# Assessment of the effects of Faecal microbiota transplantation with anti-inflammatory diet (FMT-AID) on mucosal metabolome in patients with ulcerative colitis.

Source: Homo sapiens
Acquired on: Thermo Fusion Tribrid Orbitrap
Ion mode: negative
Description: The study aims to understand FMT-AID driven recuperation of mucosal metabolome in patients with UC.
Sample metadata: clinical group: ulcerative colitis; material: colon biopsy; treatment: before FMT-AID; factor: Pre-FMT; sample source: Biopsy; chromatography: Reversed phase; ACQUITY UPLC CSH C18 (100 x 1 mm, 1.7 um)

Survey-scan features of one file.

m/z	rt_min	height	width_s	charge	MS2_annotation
379.0887	0.72	7.5e5	5	-
214.0337	0.72	7.4e5	9	-
309.0474	0.72	6.7e5	7	-
144.0476	0.72	6.3e5	5	-
331.0556	0.72	5.3e5	5	-
168.0279	0.72	4.1e5	7	-
287.0503	0.72	4.0e5	7	-
175.0725	0.72	3.9e5	5	-
139.9846	0.72	3.8e5	7	-
113.0245	0.72	3.6e5	10	-
248.0627	0.72	3.6e5	5	-
132.0302	0.75	5.8e7	7	1
218.0315	0.75	3.2e7	7	1
124.0074	0.75	2.7e7	7	1	C2H7NO3S [M-H]-
219.0278	0.75	2.6e7	7	1
262.0387	0.75	2.2e7	7	-
217.0352	0.75	1.6e7	7	1
261.0424	0.75	1.4e7	7	-
306.0458	0.75	5.9e6	7	-
105.0172	0.75	5.0e6	9	-
305.0495	0.75	4.4e6	7	-
260.0461	0.75	4.3e6	7	-
216.0388	0.75	3.7e6	7	-
307.0422	0.75	3.6e6	7	-
175.0207	0.75	2.9e6	7	-
174.0243	0.75	2.8e6	7	1
104.0209	0.75	2.3e6	7	-
177.0192	0.75	2.2e6	7	-
151.0227	0.75	1.9e6	7	-
88.0404	0.75	1.9e6	10	-
304.0531	0.75	1.6e6	7	-
248.0251	0.75	1.4e6	10	-
173.0280	0.75	1.0e6	7	-
150.0263	0.75	9.6e5	7	-
131.0138	0.75	8.5e5	7	-
259.0497	0.75	7.7e5	7	-
146.0496	0.75	7.0e5	7	-
259.0604	0.75	6.9e5	7	-
130.0174	0.75	6.3e5	7	-
202.0194	0.75	6.0e5	8	-
203.0159	0.75	6.0e5	7	-
288.0352	0.75	5.8e5	7	-
362.0744	0.75	5.0e5	7	-
114.0197	0.75	4.7e5	9	-
289.1161	0.75	4.6e5	10	-
204.0549	0.75	4.2e5	7	-
149.0241	0.75	3.2e5	7	-
132.0300	0.77	4.4e7	5	1
205.0142	0.77	8.7e6	10	1
204.0179	0.77	6.2e6	10	1
387.1155	0.77	5.4e6	8	1
474.1477	0.77	4.5e6	7	-
488.1634	0.77	4.5e6	7	1
203.0676	0.77	2.3e6	7	-
466.1248	0.77	2.1e6	7	1
341.1098	0.77	1.8e6	8	1
203.0215	0.77	1.5e6	10	-
159.0086	0.77	1.2e6	10	-
161.0456	0.77	1.0e6	8	-
233.0782	0.77	9.6e5	8	-	C8H13N2O6-
158.0122	0.77	8.6e5	10	-
367.1368	0.77	6.1e5	7	-
263.0560	0.77	6.0e5	7	-
482.1293	0.77	5.1e5	7	-
119.0350	0.77	4.4e5	12	-
353.1211	0.77	4.1e5	7	-
247.0287	0.77	4.0e5	10	-
445.0544	0.77	3.6e5	7	-
221.0476	0.77	3.4e5	7	-
345.0982	0.77	3.0e5	7	-
195.0512	0.80	5.7e6	8	1
549.1688	0.80	3.3e6	5	1
425.0817	0.80	2.5e6	7	1
181.0719	0.80	2.0e6	7	-
217.0833	0.80	8.0e5	5	-
266.0886	0.80	7.6e5	7	-
249.0406	0.80	7.1e5	7	-
165.0405	0.80	6.9e5	10	-
247.0940	0.80	6.6e5	5	-
209.0668	0.80	6.3e5	10	-
274.0772	0.80	6.3e5	5	-
275.0735	0.80	6.0e5	7	-
248.0443	0.80	5.2e5	8	-
260.0892	0.80	5.0e5	10	-
275.0890	0.80	4.2e5	5	-
266.0709	0.80	4.1e5	5	-
161.0263	0.80	4.0e5	7	-
261.0732	0.80	3.9e5	8	-
220.0828	0.80	3.5e5	7	-
290.1000	0.80	3.5e5	8	-
303.1317	0.80	3.5e5	5	-
149.0455	0.80	3.2e5	10	-
135.0298	0.83	6.7e6	10	1
132.0130	0.83	3.7e6	7	-
439.0868	0.83	2.0e6	8	1	C12H24O15P-
601.1403	0.83	1.3e6	7	1
274.1050	0.83	1.2e6	9	1	C10H16N3O6-
368.0600	0.83	9.3e5	10	1
277.0335	0.83	8.1e5	8	-
322.0452	0.83	7.0e5	10	-
244.0232	0.83	6.1e5	9	-
318.0602	0.83	4.5e5	7	-
160.9355	0.83	4.4e5	14	-
763.1938	0.83	3.5e5	7	1
384.0381	0.83	3.4e5	10	-
215.0329	0.86	2.5e6	9	-
377.0864	0.86	1.9e6	9	1
171.0430	0.86	1.6e6	7	-
256.0599	0.86	1.3e6	7	-
217.0300	0.86	8.1e5	7	-
539.1396	0.86	7.5e5	7	1
140.9938	0.86	7.0e5	7	-
134.0472	0.86	5.5e5	7	-
105.0193	0.86	5.4e5	10	-
173.0400	0.86	5.4e5	7	-
193.0356	0.86	4.0e5	10	-
258.0569	0.86	3.7e5	7	-
523.0589	0.86	3.0e5	7	-
139.9975	0.86	3.0e5	5	-
96.9695	0.89	1.0e7	9	-	H2O4P-
132.9462	0.89	2.3e6	5	-
129.0193	0.89	7.1e5	25	-	C5H5O4-
142.9750	0.89	5.8e5	30	-
241.0123	0.89	3.9e5	14	-
201.8019	0.92	3.2e6	14	-
147.0298	0.92	1.2e6	23	1
267.0726	0.92	1.1e6	14	1
333.0599	0.92	5.6e5	30	-	C9H18O11P-
308.0993	0.95	2.2e6	18	1	C11H18NO9-
191.0199	0.95	2.0e6	26	1	C6H7O7-
209.0304	0.95	9.4e5	23	1	C6H9O8-
116.0717	0.95	3.4e5	11	-
451.0504	0.95	3.4e5	25	1
253.0504	0.95	3.3e5	28	-
259.0228	0.98	2.8e7	37	1
96.9695	0.98	1.1e7	14	-	H2O4P-
194.9469	0.98	6.7e6	30	-
133.0140	0.98	3.9e6	11	-
292.9240	0.98	1.7e6	25	-
216.9286	0.98	5.4e5	34	-
406.0764	0.98	5.3e5	21	-
288.9972	0.98	5.1e5	21	1
307.0078	0.98	5.0e5	23	1
314.9060	0.98	4.7e5	30	-
476.9591	0.98	4.4e5	32	-
357.0000	1.04	1.1e7	32	1	C6H15O13P2-
454.9772	1.04	1.9e6	27	1
469.0609	1.04	3.4e5	25	-
134.8945	1.07	5.6e6	9	-
275.0889	1.07	4.9e6	11	1	C10H15N2O7-
519.0532	1.07	3.3e6	32	1
373.0661	1.07	1.4e6	11	1
535.1193	1.07	7.9e5	11	1
356.9936	1.07	4.3e5	34	-
257.8117	1.07	4.1e5	37	-
133.0141	1.10	2.3e7	14	1
176.9360	1.10	3.7e6	30	-
393.0448	1.10	1.8e6	14	1	C10H18O14P-
115.0036	1.10	1.7e6	16	1
230.9914	1.10	7.2e5	14	-	C4H8O9P-
259.8084	1.10	3.9e5	35	-
153.8686	1.12	2.9e6	32	-
275.0222	1.12	2.6e6	11	1
111.0199	1.12	2.3e6	5	1
155.8656	1.12	1.9e6	28	-
387.0107	1.12	8.4e5	30	-	C7H17O14P2-
274.0257	1.12	6.1e5	11	1
617.0306	1.12	3.7e5	27	1
154.8687	1.12	3.2e5	33	-
132.9466	1.15	3.0e6	23	-
78.9589	1.15	1.8e6	37	-
134.9432	1.15	1.0e6	35	-
549.0639	1.15	4.3e5	30	1
331.9484	1.15	2.9e5	12	-
322.0452	1.18	2.5e6	12	1
289.0335	1.18	2.2e6	40	1	C7H14O10P-
420.0223	1.18	1.3e6	11	1	C9H16N3O12P2-
196.8950	1.18	9.9e5	21	-
398.0266	1.18	4.1e5	32	-
326.9894	1.18	4.0e5	28	-
582.0756	1.18	3.6e5	11	1
341.0051	1.21	3.3e5	39	-
148.0437	1.21	3.1e5	11	-
96.9695	1.24	9.0e6	14	-	H2O4P-
231.0319	1.24	1.6e6	7	-
229.0121	1.24	1.2e6	46	1	C5H10O8P-
230.0356	1.24	3.8e5	7	-
168.9907	1.24	3.6e5	44	-
80.9746	1.27	1.7e6	49	-
187.0420	1.27	1.6e6	7	1
187.0014	1.27	6.7e5	9	-	C3H8O7P-
186.0457	1.27	3.9e5	7	-
163.0612	1.27	3.6e5	11	-
213.8893	1.27	3.4e5	12	-
178.9516	1.27	3.2e5	32	-
89.0243	1.30	1.3e7	7	1
96.9695	1.30	8.5e6	7	-	H2O4P-
196.8952	1.30	1.1e6	11	-
134.8946	1.33	7.2e6	19	-
136.8917	1.33	2.4e6	26	-
